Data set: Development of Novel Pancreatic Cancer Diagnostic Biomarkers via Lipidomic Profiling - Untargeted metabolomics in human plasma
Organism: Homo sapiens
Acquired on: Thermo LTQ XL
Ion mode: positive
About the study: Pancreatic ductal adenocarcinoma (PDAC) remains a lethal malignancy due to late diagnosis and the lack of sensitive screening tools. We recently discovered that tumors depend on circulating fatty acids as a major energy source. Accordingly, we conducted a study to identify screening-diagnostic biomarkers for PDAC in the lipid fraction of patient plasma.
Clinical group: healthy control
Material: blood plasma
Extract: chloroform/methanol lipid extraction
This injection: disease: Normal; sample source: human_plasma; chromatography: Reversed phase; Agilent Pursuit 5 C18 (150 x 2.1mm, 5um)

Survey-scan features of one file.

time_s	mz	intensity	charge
106	398.240	1.0e7	1
107	393.285	1.8e7	1
116	205.075	2.0e6	-
116	83.046	8.2e5	-
119	286.143	3.3e6	-
120	135.101	1.3e6	-
121	145.017	1.4e6	-
121	189.097	7.4e5	-
127	316.247	1.0e6	-
130	121.122	5.3e7	-
130	103.111	2.6e7	1
130	61.064	1.6e7	1
130	79.075	5.4e6	-
130	83.046	8.8e5	-
136	260.237	3.8e6	-
136	121.122	4.7e7	-
136	157.083	7.7e5	-
137	199.169	7.4e5	-
141	121.122	5.4e7	1
146	199.169	9.0e5	-
151	189.097	6.9e5	-
165	302.143	1.2e6	-
169	288.289	2.8e6	-
173	313.143	9.3e5	-
175	259.190	1.7e7	-
175	281.171	7.0e6	-
175	185.117	1.5e6	-
175	276.216	1.4e6	-
176	260.237	3.2e6	-
179	279.158	2.1e7	1
179	301.140	1.0e7	1
179	205.085	4.9e6	-
179	149.023	2.2e6	-
185	393.310	2.5e7	1
185	415.292	1.5e6	-
186	288.289	2.8e6	-
188	290.283	5.4e6	-
191	352.306	1.1e6	-
197	287.221	1.7e7	1
198	199.169	2.3e7	1
198	111.116	5.7e6	-
198	304.247	9.1e6	-
199	309.203	1.3e7	1
205	135.101	9.1e5	-
208	104.115	1.4e6	-
208	302.143	1.3e6	-
208	281.171	1.3e6	-
210	468.307	8.8e5	-
211	542.323	8.6e5	-
218	494.323	2.0e6	-
219	299.257	6.9e5	-
222	228.232	8.5e5	-
225	316.320	1.9e6	-
225	568.338	1.3e6	-
226	544.338	2.6e6	1
228	520.338	6.7e6	1
229	542.319	8.0e5	-
230	302.143	6.3e5	-
232	288.268	1.2e6	-
232	214.252	1.2e6	-
240	496.338	2.1e7	1
241	518.320	1.5e6	-
245	522.354	6.7e6	1
246	318.315	1.2e6	-
247	230.247	6.2e6	-
248	372.310	1.0e6	-
249	316.320	2.3e6	-
250	365.301	1.9e6	-
251	279.158	1.2e7	1
251	256.262	7.5e6	-
251	325.309	6.1e6	1
251	343.319	3.9e6	-
251	205.085	2.6e6	-
251	480.343	1.6e6	-
253	301.140	4.0e6	-
254	510.354	1.5e6	-
257	282.278	3.3e6	-
258	270.278	1.3e6	-
258	269.226	1.0e6	-
258	228.232	5.9e6	1
259	353.265	7.8e5	-
261	199.169	6.0e5	-
262	104.115	6.3e5	-
263	283.274	4.2e6	-
263	379.281	2.4e6	-
263	337.281	1.5e6	-
263	374.325	1.3e6	-
265	546.351	5.7e6	1
266	524.369	1.0e7	1
267	199.168	5.3e5	-
269	298.309	5.3e6	1
272	281.171	6.1e5	-
273	242.247	1.3e6	-
273	270.278	6.4e6	1
273	292.260	9.4e5	-
276	104.114	6.3e5	-
278	306.276	2.1e6	-
279	413.265	9.6e6	1
279	284.294	4.3e6	-
279	391.283	2.5e7	1
279	149.023	1.9e6	-
279	424.341	1.3e6	-
282	473.316	1.7e6	-
283	310.309	3.9e6	-
283	371.315	3.2e6	-
283	332.291	2.2e6	-
284	393.297	1.5e6	-
284	312.325	3.1e6	-
284	381.296	1.3e6	-
286	298.309	1.9e6	-
287	256.262	3.2e7	1
288	244.262	1.0e6	-
288	230.247	8.1e5	-
288	281.171	7.9e5	-
290	336.325	1.5e6	-
290	311.304	6.0e6	1
291	312.324	9.5e5	-
293	195.035	5.4e5	-
293	199.168	5.0e5	-
293	135.101	3.9e5	-
297	326.340	1.2e7	1
297	104.115	5.3e5	-
298	324.325	5.7e5	-
299	280.262	7.2e5	-
300	280.175	9.8e5	-
301	270.278	2.4e6	-
302	298.309	9.4e6	1
302	320.291	1.3e6	-
303	280.161	1.0e6	-
303	352.356	1.2e6	-
303	302.143	5.0e5	-
304	312.325	8.0e5	-
304	281.171	6.6e5	-
306	407.384	2.4e6	-
309	360.322	6.6e6	1
309	675.675	1.3e6	-
309	338.341	2.3e7	1
309	323.234	9.4e5	-
310	435.358	1.1e7	1
311	457.340	2.3e6	-
315	340.356	5.1e6	1
315	301.140	4.7e6	-
315	366.321	1.3e6	-
316	391.283	1.1e6	-
316	284.294	2.8e7	1
317	280.161	1.1e6	-
318	149.023	7.5e5	-
318	302.143	7.2e5	-
319	205.085	1.4e6	-
319	195.035	5.0e5	-
321	298.309	7.7e5	-
321	340.320	5.8e5	-
326	281.171	9.2e5	-
329	400.341	7.3e5	-
332	308.293	8.4e5	-
332	209.051	4.8e5	-
333	242.283	6.3e6	1
335	429.371	5.9e5	-
339	340.356	7.4e5	-
340	366.372	6.3e5	-
341	258.278	3.5e7	1
342	536.430	6.6e5	-
344	675.542	1.0e6	-
347	426.356	8.1e5	-
349	702.560	4.8e5	-
351	701.557	1.2e6	-
351	442.352	2.2e6	1
351	494.564	4.8e5	-
352	209.051	5.0e5	-
357	157.083	4.0e5	-
357	195.035	4.0e5	-
361	689.557	3.7e5	-
364	368.351	3.2e5	-
368	780.552	7.3e5	1
372	135.101	2.3e5	-
373	149.023	2.4e5	-
375	685.433	2.4e5	-
375	663.451	7.7e5	1
377	703.572	1.9e6	1
383	806.567	6.0e5	1
386	379.353	3.6e6	1
388	782.567	7.2e5	1
397	758.567	1.1e6	1
403	185.092	4.7e5	-
404	280.161	2.2e5	-
404	482.952	2.2e5	-
404	143.045	3.1e5	-
406	808.583	2.5e5	-
412	452.481	4.3e5	-
413	784.582	1.4e6	1
415	810.599	4.0e5	-
415	742.573	5.1e5	-
416	301.140	4.9e6	1
416	279.158	4.7e6	-
417	281.171	9.7e5	-
417	768.588	9.0e5	1
417	205.085	7.3e5	-
418	259.189	1.2e6	-
418	280.161	7.4e5	-
418	259.262	5.4e5	-
418	149.023	3.9e5	-
418	157.083	3.6e5	-
420	272.294	8.9e5	-
421	259.281	5.8e5	-
421	731.603	3.6e5	-
423	834.598	2.6e5	-
427	760.583	8.6e5	1
433	810.598	5.9e5	1
437	205.085	2.2e5	-
437	280.161	2.0e5	-
441	787.602	3.3e5	-
443	786.599	7.3e5	-
443	143.045	4.2e5	-
443	115.014	2.1e5	-
450	309.203	3.5e5	-
451	259.281	5.1e5	-
451	302.143	6.5e5	-
452	149.023	4.7e5	-
458	812.615	4.8e5	-
462	480.512	2.4e6	1
462	195.035	3.8e5	-
463	143.045	3.4e5	-
468	195.035	3.4e5	-
470	279.158	5.5e6	1
470	259.189	1.4e6	-
470	205.085	1.1e6	-
470	259.281	5.9e5	-
471	149.023	6.6e5	-
473	143.045	5.6e5	-
474	309.202	3.8e5	-
477	759.635	4.0e5	-
482	259.201	7.4e5	-
483	788.614	4.0e5	-
486	270.315	5.2e6	1
498	309.202	3.8e5	-
502	149.023	5.0e5	-
502	564.461	4.1e5	-
502	280.162	7.3e5	-
503	286.309	2.3e7	1
503	259.189	1.2e6	-
509	122.125	4.8e5	-
513	149.023	4.3e5	-
514	259.281	5.3e5	-
515	209.051	6.2e5	-
518	647.457	5.7e5	-
518	149.023	4.4e5	-
523	508.543	2.2e6	1
532	309.203	6.0e5	-
534	301.140	6.7e6	1
534	259.201	1.1e6	-
534	259.281	5.6e5	-
541	463.446	8.3e6	1
545	813.682	5.5e5	-
549	122.125	4.3e5	-
555	149.023	4.0e5	-
558	259.189	1.1e6	-
561	122.125	4.3e5	-
568	259.190	1.1e6	-
570	259.253	5.1e5	-
572	149.023	4.6e5	-
576	259.281	5.6e5	-
591	259.190	1.1e6	-
595	259.264	6.7e5	-
598	259.267	7.2e5	-
603	149.023	4.0e5	-
606	259.202	1.0e6	-
606	536.575	7.6e5	-
610	149.023	4.4e5	-
623	259.204	9.6e5	-
627	259.282	7.5e5	-
662	149.023	4.6e5	-
662	122.125	4.2e5	-
674	413.265	4.7e5	-
701	115.014	3.3e5	-
717	122.125	3.6e5	-
769	122.125	4.1e5	-
801	533.524	2.0e6	1
836	157.083	9.2e5	-
836	280.161	7.4e5	-
888	90.976	4.8e5	-
889	301.140	1.0e7	1
889	281.171	2.0e6	-
889	309.202	9.1e5	-
894	413.265	5.2e5	-
909	157.067	3.3e5	-
909	122.125	3.8e5	-
914	157.078	8.4e5	-
917	100.998	2.8e5	-
919	157.067	3.3e5	-
944	369.350	3.5e5	-
954	157.067	3.5e5	-
956	561.557	3.3e5	-
960	100.998	3.0e5	-
974	157.067	3.5e5	-
981	122.125	3.6e5	-
992	157.079	8.0e5	-
994	122.125	3.3e5	-
999	157.068	3.4e5	-
1001	413.265	5.1e5	-
1006	157.081	8.3e5	-
1007	122.125	3.7e5	-
1029	157.078	8.0e5	-
1034	115.014	4.9e5	-
1035	143.045	1.0e6	-
1037	185.092	1.6e6	-
1037	466.533	7.7e5	-
1039	195.035	6.2e5	-
1043	205.084	4.1e5	-
1053	83.046	5.0e6	-
1053	90.976	2.7e6	-
1053	226.951	2.6e6	-
1053	158.963	2.5e6	-
1053	157.083	1.0e6	-
1055	152.946	9.0e5	-
1056	104.115	7.8e5	-
1061	189.097	3.1e7	1
1061	205.074	2.6e7	1
1061	145.017	1.9e7	-
1061	161.065	5.8e6	-
1061	258.997	2.4e6	-
1061	274.974	1.6e6	-
1061	147.050	1.3e6	-
1062	129.039	6.5e6	-
1062	191.022	4.2e6	-
1062	177.043	2.1e6	-
1063	303.077	1.2e6	-
1069	121.122	3.7e7	-
1079	121.122	4.3e7	-
1090	121.122	4.7e7	-
1097	316.308	6.6e5	-
1102	191.022	4.6e5	-
1110	121.122	4.7e7	-
1114	191.022	5.3e5	-
1116	121.122	4.6e7	-
1123	121.122	4.8e7	-
1136	121.122	5.0e7	-
1140	191.022	5.0e5	-
1144	121.122	4.9e7	-
1155	191.022	4.7e5	-
1159	62.068	6.5e5	-
1164	191.022	5.0e5	-
1169	121.122	4.9e7	-
1176	121.122	4.6e7	-
1184	121.122	4.8e7	-
1184	62.068	6.0e5	-
